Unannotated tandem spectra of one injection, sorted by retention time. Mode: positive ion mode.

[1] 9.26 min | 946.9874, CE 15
Mass: 942.745 920.764 120.081 862.659 936.807 763.436 701.946 908.812 945.244 945.353 918.100 818.490 924.317 899.697 847.264 872.521 945.471 907.015 848.987 840.153 922.409 825.326 941.137 851.325 940.571 897.599 910.988 907.672 890.386 856.980 897.095 867.404 723.836 821.221 941.620 936.040
relative abundance: 100 74 59 58 57 52 50 49 48 44 44 42 41 41 40 39 38 38 37 37 37 37 37 36 36 34 34 33 33 32 32 31 31 31 30 29

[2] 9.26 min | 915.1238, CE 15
Mass: 646.495 889.864 911.531 860.234 897.807 897.227 898.655 645.127 835.937 910.001 141.080 129.103 899.990 876.283 887.274 903.080 120.080 811.097 913.187 913.093 795.920 801.622 739.819 786.226 850.448 910.285 911.465 700.406 886.648 898.045 887.370 903.533 906.627 860.389 86.095 715.701
relative abundance: 100 95 95 94 76 73 72 69 67 63 63 60 57 57 57 57 55 55 55 54 54 53 52 52 51 51 51 47 47 46 45 44 44 43 43 42

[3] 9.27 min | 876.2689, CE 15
Mass: 873.379 841.015 871.598 856.120 840.299 874.113 822.373 801.187 835.191 862.473 863.734 843.616 836.178 874.661 850.010 867.904 857.633 760.816 861.463 841.223 748.397 850.717 839.476 760.105 84.081 738.216 797.437 720.744 765.559 849.814 760.376 857.749 854.544 745.165 859.125 733.580
relative abundance: 100 62 52 52 44 43 43 43 42 40 40 39 37 37 36 35 35 34 34 34 33 33 33 32 31 30 30 30 28 28 27 27 27 26 26 26

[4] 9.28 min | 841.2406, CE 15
Mass: 816.671 832.122 177.994 771.809 327.138 188.823 787.450 139.139 805.785 820.463 815.654 825.765 801.663 84.073 51.016 86.096 777.028 129.103 58.925 91.029 90.093 136.076 84.049 826.001 64.923 60.978 812.193 783.573 818.468 780.311 84.081 64.068 824.348 132.075 120.080 123.896
relative abundance: 100 93 92 81 79 71 68 65 62 60 60 60 59 56 56 55 55 54 48 47 47 47 45 45 44 44 43 43 42 42 41 40 39 37 35 35

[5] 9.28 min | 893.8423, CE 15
Mass: 892.288 860.356 781.874 129.102 861.889 120.080 847.490 757.416 160.928 885.536 865.808 136.075 883.618 705.656 871.632 871.706 848.874 874.053 86.096 869.528 873.179 855.002 860.811 887.775 820.802 856.103 803.441 891.403 829.030 812.201 818.001 767.353 889.675 879.601 809.827 871.091
relative abundance: 100 91 82 67 65 62 61 58 54 50 50 50 48 48 47 44 43 41 41 40 40 40 40 40 40 40 39 39 39 39 38 38 38 38 38 37

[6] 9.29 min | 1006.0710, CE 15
Mass: 981.097 995.942 985.169 987.470 925.758 758.478 981.729 884.933 990.581 786.815 992.896 962.346 965.150 887.280 967.063 961.894 984.852 809.539 969.514 953.500 612.050 996.207 948.585 801.647 945.143 940.608 905.077 836.211 891.128 786.177 986.136 990.469 726.907 941.880 854.322 947.622
relative abundance: 100 94 79 74 71 70 69 65 62 59 56 55 54 53 50 49 49 49 48 47 46 46 45 45 45 44 43 42 42 41 41 38 38 38 37 37

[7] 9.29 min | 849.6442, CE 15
Mass: 773.881 750.782 846.804 845.576 743.183 825.795 740.404 694.676 136.076 844.885 86.097 732.308 780.302 807.006 699.899 840.937 832.953 806.428 839.870 720.926 772.295 110.072 818.734 843.318 84.081 786.347 835.939 782.509 691.405 721.204 835.409 649.984 811.850 709.968 817.610 678.311
relative abundance: 100 97 85 84 84 80 73 72 67 66 65 64 61 59 55 55 54 54 52 52 48 47 47 47 46 46 46 45 44 44 42 41 41 41 40 39

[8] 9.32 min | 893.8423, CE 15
Mass: 831.975 801.083 832.335 840.340 884.478 854.411 818.536 868.510 771.060 884.226 891.002 883.706 120.079 836.331 843.578 872.813 875.090 826.268 86.096 891.712 892.319 129.103 821.312 880.065 873.986 710.313 803.766 754.003 880.273 718.838 825.893 761.042 794.982 824.495 717.428 847.781
relative abundance: 100 99 77 71 70 68 58 58 51 51 50 49 48 47 47 46 45 45 43 43 41 41 40 38 38 37 37 37 37 35 34 34 34 34 33 33

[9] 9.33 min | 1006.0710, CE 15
Mass: 984.441 999.178 918.138 993.560 973.011 1004.293 998.784 822.558 718.423 953.359 869.620 898.555 985.176 889.383 922.057 955.670 962.815 951.698 856.005 764.716 773.811 923.013 860.148 931.329 952.686 907.718 921.077 922.662 973.663 771.136 838.618 934.788 977.377 892.468 938.033 955.142
relative abundance: 100 91 54 53 52 50 47 46 43 42 39 37 36 33 32 32 32 31 31 30 29 28 28 28 27 27 27 27 26 26 26 26 25 25 23 23

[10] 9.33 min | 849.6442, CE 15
Mass: 793.544 634.424 719.407 846.926 120.081 799.947 783.157 129.102 824.197 787.045 799.744 136.074 732.113 827.287 695.775 789.593 844.080 752.286 781.261 784.859 86.095 181.059 629.490 730.748 793.306 784.962 735.401 553.477 709.127 789.620 789.895 727.808 708.855 648.151 754.139 769.170
relative abundance: 100 94 93 91 87 87 78 75 73 68 65 62 60 60 59 59 58 57 55 55 52 50 50 50 47 47 46 46 45 45 45 44 43 43 42 42

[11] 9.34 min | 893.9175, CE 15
Mass: 865.556 829.713 873.793 777.096 887.113 889.013 793.550 873.924 817.284 887.069 777.483 889.867 877.513 822.289 870.506 867.058 816.412 867.032 878.055 870.605 827.393 832.235 86.096 153.145 818.193 779.150 83.937 812.043 783.309 313.338 857.435 805.055 883.531 838.144 841.357 109.059
relative abundance: 100 76 61 60 59 53 52 49 46 41 40 38 37 36 36 34 34 32 32 31 30 30 29 29 29 28 28 28 27 26 26 26 26 26 26 25

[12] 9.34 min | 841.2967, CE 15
Mass: 129.102 120.081 805.796 771.596 808.662 800.160 70.064 804.636 815.759 86.096 781.354 84.080 831.188 342.129 837.128 801.836 815.976 717.424 783.597 796.319 818.546 752.494 740.214 806.584 835.966 834.594 627.160 768.079 780.406 609.856 836.529 831.137 794.688 828.717 824.994 811.346
relative abundance: 100 87 74 71 68 66 56 55 53 51 51 47 46 45 44 43 43 41 41 39 39 38 37 37 37 37 36 35 34 33 31 31 31 30 30 30

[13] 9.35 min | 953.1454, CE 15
Mass: 125.039 932.328 887.119 933.917 884.571 949.146 944.107 871.160 929.059 942.037 913.859 798.400 877.506 86.096 866.297 929.479 129.102 880.377 886.821 887.195 894.982 911.622 953.150 943.869 833.780 942.460 834.346 941.685 779.935 860.186 937.885 941.914 940.519 948.262 933.419
relative abundance: 100 85 63 62 57 56 54 53 53 49 48 47 47 46 45 44 43 43 43 42 41 38 36 35 35 35 34 33 33 33 32 32 32 32 31

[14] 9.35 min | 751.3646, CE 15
Mass: 129.103 744.953 84.081 120.080 616.852 542.522 664.728 699.482 86.095 721.187 743.647 136.075 629.665 614.367 701.266 644.028 503.333 697.263 717.935 674.887 610.688 581.441 110.070 717.432 697.378 714.879 605.055 84.044 733.742 413.235 712.792 464.242 699.596 745.687 113.071 539.280
relative abundance: 100 80 78 76 70 63 57 51 48 42 42 42 41 41 41 40 39 39 38 38 37 37 35 34 32 32 32 31 31 31 31 30 30 30 27 27

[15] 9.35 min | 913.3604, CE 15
Mass: 905.431 181.038 787.706 832.052 893.967 846.198 901.349 891.044 901.664 690.895 896.362 658.296 834.392 850.206 884.430 807.256 847.423 868.942 854.598 878.937 120.081 892.317 911.490 826.369 754.608 871.838 904.985 732.882 86.096 792.849 855.809 890.724 794.150 802.437 826.626 904.542
relative abundance: 100 87 69 65 58 55 55 53 52 49 49 47 43 42 40 40 40 39 39 39 39 39 38 37 37 37 37 37 36 36 35 35 35 34 34 34

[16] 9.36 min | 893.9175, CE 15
Mass: 853.044 891.357 129.102 821.487 861.211 768.244 884.863 828.968 882.950 891.838 848.569 711.833 817.552 877.998 861.724 886.817 850.266 886.873 891.273 828.209 824.498 863.577 883.745 120.081 871.211 792.254 838.379 855.344 891.004 817.958 824.679 890.538 816.612 863.050 91.054 884.881
relative abundance: 100 89 73 66 64 63 55 51 44 43 42 40 40 40 39 37 36 34 33 32 31 31 29 28 28 28 27 27 26 26 26 26 25 25 25 25

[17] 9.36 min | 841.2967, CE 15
Mass: 694.727 807.493 129.101 838.941 120.080 717.424 795.806 830.470 839.516 736.923 823.550 84.080 659.014 789.666 812.981 829.355 758.455 830.797 830.023 823.050 770.764 157.096 739.618 782.467 136.076 817.335 827.555 693.057 710.860 782.357 754.900 776.356 839.646 839.086 819.845 826.406
relative abundance: 100 84 83 82 81 81 75 70 65 64 64 64 63 56 55 51 49 48 48 46 43 42 41 41 40 40 39 39 38 38 38 37 36 35 34 33

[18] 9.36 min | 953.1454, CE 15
Mass: 951.031 906.510 129.102 826.764 948.331 739.399 926.944 824.403 907.200 916.994 950.789 912.993 890.896 934.311 892.288 856.868 948.113 906.716 846.653 932.829 932.917 935.414 950.992 940.605 931.112 934.125 899.817 936.888 84.081 800.164
relative abundance: 100 69 65 58 58 57 53 52 52 49 48 48 48 46 45 43 42 41 41 40 40 39 39 39 38 37 37 35 35 33

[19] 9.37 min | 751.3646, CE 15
Mass: 717.424 120.080 677.473 72.081 84.081 129.102 601.461 735.876 667.485 574.864 572.656 659.975 624.303 605.349 511.050 717.937 699.384 557.028 101.070 688.462 741.927 737.731 74.063 314.708 113.070 495.308 603.623 617.692 653.689 623.005 372.180 590.544 601.581 87.057 643.350 530.304
relative abundance: 100 96 91 85 82 75 69 68 66 66 64 64 60 59 58 56 56 53 53 51 50 46 46 45 42 42 40 39 39 39 37 36 36 36 35 35

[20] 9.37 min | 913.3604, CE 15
Mass: 908.472 904.278 892.251 908.440 814.015 911.168 845.221 870.381 120.081 683.646 721.917 835.468 827.110 792.728 897.986 849.317 893.427 836.685 136.075 874.326 604.052 800.391 880.449 911.620 626.392 902.360 721.534 881.884 747.394 823.914 70.065 821.043 796.509 768.843 722.218 683.129
relative abundance: 100 66 64 61 57 52 51 45 45 44 41 37 37 35 33 33 32 32 31 31 30 30 29 29 28 28 28 28 27 27 27 26 26 25 25 24

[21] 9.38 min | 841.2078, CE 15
Mass: 755.711 376.703 816.988 716.098 801.198 102.896 782.478 814.799 835.276 220.216 84.074 822.243 743.290 129.102 777.562 811.060 789.992 775.433 86.097 133.025 789.807 838.938 742.659 77.896 756.422 839.454 139.838 825.244 803.925 834.424 823.216 834.511 798.923 84.081 475.009 120.081
relative abundance: 100 97 91 85 83 79 79 78 69 65 64 63 62 54 54 50 50 49 47 46 44 44 43 42 39 38 38 38 37 37 37 37 36 35 34 33

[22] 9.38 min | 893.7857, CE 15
Mass: 832.957 845.830 120.080 854.886 129.103 890.598 784.829 887.148 881.804 824.995 796.494 880.552 86.097 891.106 717.425 877.169 865.534 810.888 893.784 631.409 889.981 878.264 855.624 70.065 886.036 758.392 857.677 875.060 886.192 769.158 863.025 891.772 884.005 879.483 752.022
relative abundance: 100 89 87 72 72 68 68 67 67 61 59 58 58 57 56 56 56 54 54 54 53 52 51 50 50 49 48 47 47 46 44 44 44 44 43

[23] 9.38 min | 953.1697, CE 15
Mass: 951.359 933.708 951.071 947.806 943.512 951.027 902.169 936.278 944.719 890.299 896.497 940.760 911.172 948.032 893.958 882.757 940.077 918.327 947.271 951.380 889.791 944.390 933.027 951.263 928.714 950.546 887.493 951.146 895.460 950.137 901.475 937.531 927.485 136.076 895.934 949.042
relative abundance: 100 68 68 60 55 54 51 49 47 47 46 46 45 44 42 42 41 41 38 37 37 36 34 34 33 33 32 31 30 30 30 30 30 29 29 28

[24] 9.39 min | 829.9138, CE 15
Mass: 129.102 120.081 810.964 776.492 70.065 817.585 413.229 824.767 86.097 774.812 711.753 486.699 816.688 810.677 741.159 110.070 822.822 790.433 744.633 670.520 767.692 771.613 703.157 733.766 594.589 760.859 808.982 769.427 770.026 776.086 788.978 802.618 757.131 812.788 795.610 136.076
relative abundance: 100 94 76 72 60 59 55 55 53 52 50 50 49 49 45 44 40 40 39 38 38 38 37 37 36 35 35 35 35 34 34 34 33 33 33 32

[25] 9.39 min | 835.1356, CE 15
Mass: 784.416 821.039 716.149 804.787 830.859 794.648 819.719 738.885 699.831 682.584 813.453 682.925 734.460 809.056 136.076 821.544 466.760 816.883 816.134 647.559 830.042 674.159 756.158 695.260 829.606 826.440 813.888 637.287 680.381 822.741 829.235 201.123 746.010 810.428 807.550 731.084
relative abundance: 100 92 71 71 68 68 63 62 60 57 57 55 53 50 50 50 46 46 45 45 45 44 44 43 43 42 41 41 41 40 40 40 40 39 39 38

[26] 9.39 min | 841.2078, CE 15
Mass: 772.216 129.102 782.147 86.096 804.581 664.693 784.129 839.143 120.082 830.282 812.635 807.379 751.772 174.920 750.230 699.053 780.586 829.547 742.897 786.666 829.916 839.381 795.487 834.803 84.044 789.132 839.654 594.017 697.047 835.854 680.846 680.674 798.826 827.688 717.426 788.471
relative abundance: 100 58 53 51 50 49 46 45 43 39 37 37 36 35 34 34 30 30 29 29 28 28 25 25 24 24 23 23 23 23 23 22 22 22 22 21

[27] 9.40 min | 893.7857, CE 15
Mass: 869.361 129.102 829.119 889.909 858.146 844.388 863.883 789.119 891.598 836.976 114.089 874.690 817.780 832.837 893.782 85.956 120.080 889.348 891.442 891.508 865.305 844.105 834.003 768.909 820.974 876.554 84.080 723.287 879.398 853.430 879.258 801.839 862.559 136.077 594.742 890.515
relative abundance: 100 97 93 91 73 72 72 72 72 71 71 70 67 64 64 59 59 57 53 52 51 48 45 44 44 42 42 41 41 41 41 40 40 40 39 39

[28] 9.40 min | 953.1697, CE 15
Mass: 823.808 900.962 873.083 913.472 927.759 942.153 848.458 875.497 898.437 780.699 944.263 832.434 933.341 948.315 880.140 129.102 896.325 800.963 898.124 934.327 926.589 917.508 949.355 930.145 120.080 717.432 936.504 949.072 904.474 812.783 842.030 923.111
relative abundance: 100 98 82 81 79 76 62 58 57 57 57 52 52 50 49 48 48 48 47 46 45 44 42 40 39 39 38 38 38 37 37 36

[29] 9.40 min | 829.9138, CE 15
Mass: 793.473 815.722 129.102 691.751 86.097 794.119 110.071 827.456 705.888 737.724 120.081 804.563 777.239 731.961 815.416 787.984 747.991 813.403 800.078 715.976 803.775 810.273 692.204 637.952 766.019 765.262 777.077 658.171 758.141 760.374 744.803 571.725 689.854 817.238 828.062 804.041
relative abundance: 100 71 63 57 53 49 47 46 45 45 42 42 41 39 39 39 39 39 37 34 34 34 33 33 32 32 30 29 28 28 28 27 27 27 27 26

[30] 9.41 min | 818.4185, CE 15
Mass: 93.897 50.043 176.922 57.982 710.192 798.738 653.359 101.907 51.062 123.874 747.955 61.974 75.900 68.988 758.052 760.804 764.235 64.930 778.907 760.417 129.103 54.023 803.947 786.437 51.921 781.563 572.284 232.156 748.408 125.882 809.272 60.020 81.930 761.276 120.081 157.874
relative abundance: 100 73 73 69 63 60 59 51 46 46 45 45 44 43 40 40 39 38 37 37 36 35 34 34 33 31 31 31 30 30 29 29 29 29 29 28

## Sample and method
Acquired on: Waters SYNAPT G2-S
